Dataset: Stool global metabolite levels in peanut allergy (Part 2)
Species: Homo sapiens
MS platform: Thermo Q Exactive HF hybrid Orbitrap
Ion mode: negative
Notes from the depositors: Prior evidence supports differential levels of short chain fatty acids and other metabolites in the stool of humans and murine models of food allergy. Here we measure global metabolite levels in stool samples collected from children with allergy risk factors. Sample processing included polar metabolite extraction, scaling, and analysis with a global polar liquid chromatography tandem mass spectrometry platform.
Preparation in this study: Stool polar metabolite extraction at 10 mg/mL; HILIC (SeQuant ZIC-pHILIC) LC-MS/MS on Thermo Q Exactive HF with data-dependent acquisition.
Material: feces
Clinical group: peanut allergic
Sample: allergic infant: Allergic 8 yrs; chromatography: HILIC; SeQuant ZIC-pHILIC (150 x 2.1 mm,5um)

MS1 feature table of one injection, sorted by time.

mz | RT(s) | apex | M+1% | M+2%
117.055 | 360 | 7.1e4 | - | -
105.001 | 360 | 6.2e4 | - | -
189.038 | 360 | 6.1e4 | - | -
159.066 | 360 | 5.5e4 | - | -
163.040 | 361 | 1.6e5 | 11 | -
181.017 | 361 | 1.4e5 | - | -
178.051 | 361 | 1.1e5 | - | -
87.059 | 361 | 9.1e4 | - | -
174.059 | 362 | 7.8e4 | - | -
221.048 | 362 | 4.8e4 | - | -
104.017 | 364 | 6.4e4 | - | -
156.066 | 365 | 2.6e5 | - | -
131.071 | 365 | 2.5e5 | - | -
163.061 | 365 | 1.2e5 | - | -
151.984 | 365 | 1.1e5 | - | -
173.045 | 365 | 6.3e4 | - | -
73.017 | 367 | 2.4e5 | - | -
73.039 | 367 | 2.3e5 | - | -
144.975 | 367 | 2.2e5 | - | -
199.061 | 367 | 1.2e5 | - | -
132.012 | 367 | 5.4e4 | - | -
232.119 | 367 | 5.2e4 | - | -
211.061 | 367 | 5.0e4 | - | -
267.073 | 368 | 1.9e5 | 14 | -
115.076 | 368 | 1.0e5 | - | -
206.996 | 368 | 8.6e4 | - | -
227.056 | 368 | 4.9e4 | - | -
177.022 | 369 | 1.7e5 | - | -
110.975 | 369 | 1.6e5 | - | -
151.984 | 369 | 7.5e4 | - | -
123.901 | 369 | 5.0e4 | - | -
158.082 | 371 | 1.4e5 | - | -
218.122 | 371 | 1.3e5 | - | -
174.059 | 371 | 1.0e5 | - | -
185.067 | 371 | 9.5e4 | - | -
121.029 | 371 | 9.5e4 | - | -
218.046 | 371 | 9.1e4 | 21 | -
218.163 | 371 | 8.5e4 | - | -
87.030 | 371 | 7.5e4 | - | -
481.240 | 371 | 7.4e4 | - | -
